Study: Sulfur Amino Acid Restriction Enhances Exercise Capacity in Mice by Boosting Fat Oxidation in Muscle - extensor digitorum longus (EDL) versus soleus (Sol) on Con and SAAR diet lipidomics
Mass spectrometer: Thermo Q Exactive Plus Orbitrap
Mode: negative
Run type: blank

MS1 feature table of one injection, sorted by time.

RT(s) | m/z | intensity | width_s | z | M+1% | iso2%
1035 | 754.584 | 4.1e4 | 16 | - | - | -
1035 | 239.129 | 3.9e4 | 76 | - | - | -
1035 | 571.832 | 3.5e4 | 112 | - | - | -
1035 | 552.341 | 3.3e4 | 17 | - | - | -
1035 | 267.144 | 3.2e4 | 27 | - | - | -
1035 | 591.572 | 2.9e4 | 11 | - | - | -
1035 | 216.880 | 2.7e4 | 20 | - | - | -
1038 | 803.633 | 3.4e4 | 27 | - | - | -
1038 | 283.118 | 3.4e4 | 49 | - | - | -
1038 | 453.395 | 3.0e4 | 21 | - | - | -
1039 | 501.468 | 4.9e4 | 7 | - | - | -
1039 | 327.145 | 3.3e4 | 7 | - | - | -
1041 | 295.155 | 3.7e4 | 18 | - | - | -
1041 | 277.145 | 3.0e4 | 23 | - | - | -
1042 | 696.634 | 4.7e4 | 8 | - | - | -
1042 | 204.904 | 4.5e4 | 109 | - | - | -
1042 | 994.795 | 4.3e4 | 18 | - | - | -
1042 | 290.029 | 4.0e4 | 13 | - | - | -
1042 | 236.971 | 3.5e4 | 11 | - | - | -
1042 | 255.106 | 3.3e4 | 11 | - | - | -
1042 | 357.156 | 3.2e4 | 7 | - | - | -
1043 | 311.150 | 4.0e4 | 16 | - | - | -
1043 | 331.177 | 2.9e4 | 6 | - | - | -
1043 | 803.786 | 2.7e4 | 13 | - | - | -
1045 | 720.354 | 4.8e4 | 31 | - | - | -
1045 | 387.202 | 3.5e4 | 18 | - | - | -
1045 | 967.761 | 3.3e4 | 28 | - | - | -
1046 | 911.819 | 4.8e4 | 11 | - | - | -
1046 | 770.688 | 4.5e4 | 8 | - | - | -
1046 | 315.181 | 3.9e4 | 55 | - | - | -
1046 | 343.140 | 2.8e4 | 7 | - | - | -
1048 | 783.698 | 5.0e4 | 13 | - | - | -
1049 | 204.940 | 3.6e4 | 8 | - | - | -
1049 | 359.171 | 3.1e4 | 47 | - | - | -
1050 | 793.657 | 4.7e4 | 6 | - | - | -
1050 | 325.166 | 4.5e4 | 16 | - | - | -
1050 | 760.283 | 4.0e4 | 38 | - | - | -
1050 | 259.155 | 3.9e4 | 6 | - | - | -
1050 | 255.361 | 3.6e4 | 23 | - | - | -
1050 | 551.880 | 3.5e4 | 10 | - | - | -
1050 | 810.279 | 2.9e4 | 8 | - | - | -
1050 | 327.254 | 2.8e4 | 11 | - | - | -
1052 | 740.590 | 4.8e4 | 30 | - | - | -
1052 | 713.290 | 4.4e4 | 21 | - | - | -
1053 | 567.298 | 3.0e4 | 13 | - | - | -
1053 | 270.216 | 2.9e4 | 14 | - | - | -
1055 | 709.650 | 4.0e4 | 16 | - | - | -
1056 | 831.816 | 5.9e4 | 31 | - | - | -
1056 | 255.124 | 3.8e4 | 23 | - | - | -
1057 | 490.302 | 4.4e4 | 56 | - | - | -
1059 | 226.824 | 4.3e4 | 31 | - | - | -
1059 | 998.863 | 3.7e4 | 32 | - | - | -
1059 | 341.161 | 3.6e4 | 27 | - | - | -
1059 | 273.098 | 3.4e4 | 32 | - | - | -
1060 | 493.499 | 3.3e4 | 14 | - | - | -
1062 | 780.709 | 4.8e4 | 11 | - | - | -
1062 | 784.703 | 4.7e4 | 10 | - | - | -
1062 | 814.601 | 3.9e4 | 31 | - | - | -
1063 | 821.643 | 4.7e4 | 20 | - | - | -
1063 | 453.395 | 3.8e4 | 15 | - | - | -
1063 | 209.155 | 3.0e4 | 23 | - | - | -
1065 | 819.650 | 4.6e4 | 28 | - | - | -
1065 | 730.648 | 4.4e4 | 11 | - | - | -
1065 | 871.624 | 4.3e4 | 52 | - | - | -
1065 | 794.543 | 3.4e4 | 24 | - | - | -
1066 | 231.979 | 4.7e4 | 10 | - | - | -
1066 | 259.119 | 4.4e4 | 163 | - | - | -
1066 | 341.270 | 3.8e4 | 11 | - | - | -
1066 | 260.816 | 3.4e4 | 7 | - | - | -
1066 | 263.772 | 2.8e4 | 14 | - | - | -
1067 | 241.145 | 4.3e4 | 24 | - | - | -
1067 | 752.678 | 4.1e4 | 10 | - | - | -
1069 | 503.484 | 5.9e4 | 8 | - | - | -
1069 | 229.108 | 5.3e4 | 158 | - | - | -
1069 | 662.970 | 4.6e4 | 23 | - | - | -
1069 | 621.583 | 4.2e4 | 13 | - | - | -
1070 | 283.111 | 6.2e4 | 61 | - | - | -
1070 | 884.455 | 5.9e4 | 13 | - | - | -
1070 | 563.577 | 5.4e4 | 47 | - | - | -
1070 | 204.904 | 4.6e4 | 17 | - | - | -
1070 | 646.954 | 4.2e4 | 128 | - | - | -
1070 | 834.330 | 4.1e4 | 17 | - | - | -
1070 | 200.950 | 4.0e4 | 197 | - | - | -
1070 | 985.883 | 4.0e4 | 11 | - | - | -
1070 | 277.217 | 3.9e4 | 10 | - | - | -
1070 | 554.878 | 3.7e4 | 11 | - | - | -
1072 | 797.603 | 5.3e4 | 68 | - | - | -
1072 | 665.966 | 5.1e4 | 63 | - | - | -
1072 | 441.263 | 4.7e4 | 45 | - | - | -
1072 | 239.129 | 4.6e4 | 52 | - | - | -
1072 | 287.114 | 4.6e4 | 123 | - | - | -
1072 | 507.515 | 4.4e4 | 17 | - | - | -
1072 | 863.448 | 4.3e4 | 39 | - | - | -
1072 | 267.144 | 4.1e4 | 14 | - | - | -
1072 | 315.833 | 3.8e4 | 13 | - | - | -
1072 | 270.216 | 3.8e4 | 14 | - | - | -
1072 | 479.254 | 3.5e4 | 30 | - | - | -
1072 | 811.588 | 2.9e4 | 14 | - | - | -
1073 | 341.206 | 4.3e4 | 23 | - | - | -
1076 | 663.969 | 4.8e4 | 49 | - | - | -
1076 | 427.306 | 4.0e4 | 35 | - | - | -
1077 | 215.129 | 4.0e4 | 83 | - | - | -
1077 | 711.647 | 3.7e4 | 13 | - | - | -
1077 | 331.177 | 3.2e4 | 13 | - | - | -
1077 | 259.155 | 3.2e4 | 10 | - | - | -
1079 | 773.598 | 4.3e4 | 7 | - | - | -
1079 | 277.145 | 3.6e4 | 34 | - | - | -
1080 | 776.432 | 5.0e4 | 6 | - | - | -
1080 | 774.675 | 4.4e4 | 10 | - | - | -
1080 | 315.181 | 4.3e4 | 38 | - | - | -
1080 | 767.691 | 4.1e4 | 23 | - | - | -
1080 | 519.149 | 3.8e4 | 72 | - | - | -
1080 | 552.341 | 3.3e4 | 13 | - | - | -
1081 | 389.273 | 4.9e4 | 10 | - | - | -
1081 | 655.979 | 4.6e4 | 16 | - | - | -
1081 | 243.899 | 3.9e4 | 18 | - | - | -
1081 | 381.231 | 3.6e4 | 15 | - | - | -
1083 | 325.165 | 5.3e4 | 14 | - | - | -
1083 | 600.532 | 4.3e4 | 27 | - | - | -
1083 | 257.103 | 4.2e4 | 256 | - | - | -
1083 | 911.819 | 3.7e4 | 8 | - | - | -
1083 | 313.129 | 3.7e4 | 16 | - | - | -
1084 | 403.197 | 4.9e4 | 24 | - | - | -
1084 | 978.799 | 3.5e4 | 17 | - | - | -
1084 | 864.445 | 3.4e4 | 39 | - | - | -
1086 | 742.988 | 4.2e4 | 24 | - | - | -
1086 | 861.450 | 3.9e4 | 16 | - | - | -
1087 | 873.865 | 5.1e4 | 31 | - | - | -
1087 | 411.348 | 4.7e4 | 28 | - | - | -
1087 | 227.165 | 4.4e4 | 72 | - | - | -
1088 | 699.479 | 4.7e4 | 51 | - | - | -
1088 | 271.835 | 4.6e4 | 17 | - | - | -
1090 | 727.568 | 4.0e4 | 18 | - | - | -
1090 | 341.161 | 3.2e4 | 14 | - | - | -
1091 | 281.176 | 4.8e4 | 61 | - | - | -
1093 | 474.286 | 4.7e4 | 181 | - | - | -
1093 | 863.486 | 4.5e4 | 6 | - | - | -
1093 | 780.709 | 4.2e4 | 18 | - | - | -
1093 | 812.735 | 4.0e4 | 6 | - | - | -
1093 | 223.849 | 4.0e4 | 10 | - | - | -
1093 | 311.223 | 3.9e4 | 14 | - | - | -
1094 | 441.263 | 5.1e4 | 6 | - | - | -
1094 | 950.768 | 4.4e4 | 28 | - | - | -
1094 | 307.158 | 3.9e4 | 28 | - | - | -
1094 | 754.584 | 3.8e4 | 16 | - | - | -
1094 | 799.565 | 3.3e4 | 7 | - | - | -
1094 | 231.087 | 3.1e4 | 10 | - | - | -
1096 | 283.114 | 5.5e4 | 17 | - | - | -
1096 | 219.892 | 4.8e4 | 161 | - | - | -
1096 | 804.293 | 4.4e4 | 7 | - | - | -
1096 | 359.171 | 4.0e4 | 14 | - | - | -
1096 | 451.843 | 3.9e4 | 25 | - | - | -
1096 | 758.648 | 3.8e4 | 17 | - | - | -
1096 | 761.933 | 3.7e4 | 10 | - | - | -
1097 | 215.129 | 4.7e4 | 31 | - | - | -
1097 | 286.036 | 4.3e4 | 8 | - | - | -
1097 | 387.202 | 4.2e4 | 14 | - | - | -
1097 | 381.231 | 3.9e4 | 14 | - | - | -
1097 | 277.145 | 3.7e4 | 14 | - | - | -
1098 | 671.586 | 4.9e4 | 30 | - | - | -
1098 | 383.317 | 4.8e4 | 15 | - | - | -
1098 | 326.754 | 3.7e4 | 17 | - | - | -
1100 | 912.486 | 5.1e4 | 10 | - | - | -
1100 | 655.980 | 4.6e4 | 10 | - | - | -
1100 | 219.175 | 4.4e4 | 59 | - | - | -
1100 | 822.645 | 3.9e4 | 11 | - | - | -
1101 | 750.699 | 5.2e4 | 8 | - | - | -
1101 | 371.124 | 4.6e4 | 20 | - | - | -
1101 | 255.087 | 4.5e4 | 13 | - | - | -
1101 | 267.144 | 4.5e4 | 22 | - | - | -
1101 | 453.395 | 3.9e4 | 14 | - | - | -
1101 | 834.330 | 3.2e4 | 11 | - | - | -
1103 | 369.301 | 5.8e4 | 42 | - | - | -
1103 | 277.181 | 4.4e4 | 72 | - | - | -
1103 | 663.969 | 4.1e4 | 8 | - | - | -
1103 | 491.317 | 3.9e4 | 24 | - | - | -
1103 | 535.546 | 3.9e4 | 10 | - | - | -
1103 | 503.229 | 3.6e4 | 14 | - | - | -
1104 | 255.104 | 5.7e4 | 53 | - | - | -
1104 | 211.134 | 4.9e4 | 77 | - | - | -
1104 | 742.996 | 4.2e4 | 18 | - | - | -
1104 | 270.252 | 4.1e4 | 17 | - | - | -
1105 | 720.355 | 4.4e4 | 53 | - | - | -
1105 | 819.790 | 4.0e4 | 13 | - | - | -
1105 | 311.223 | 4.0e4 | 17 | - | - | -
1107 | 659.550 | 5.6e4 | 18 | - | - | -
1107 | 817.584 | 5.4e4 | 171 | - | - | -
1108 | 221.889 | 5.3e4 | 264 | - | - | -
1108 | 204.904 | 5.2e4 | 27 | - | - | -
1108 | 341.966 | 4.8e4 | 15 | - | - | -
1108 | 761.309 | 4.2e4 | 15 | - | - | -
1108 | 694.557 | 4.2e4 | 97 | - | - | -
1108 | 826.750 | 4.0e4 | 8 | - | - | -
1110 | 773.640 | 5.2e4 | 34 | - | - | -
1110 | 411.348 | 4.8e4 | 25 | - | - | -
1110 | 223.849 | 4.0e4 | 15 | - | - | -
1110 | 310.177 | 3.6e4 | 18 | - | - | -
1110 | 743.336 | 3.5e4 | 14 | - | - | -
1110 | 502.209 | 3.4e4 | 7 | - | - | -
1111 | 915.911 | 5.9e4 | 15 | - | - | -
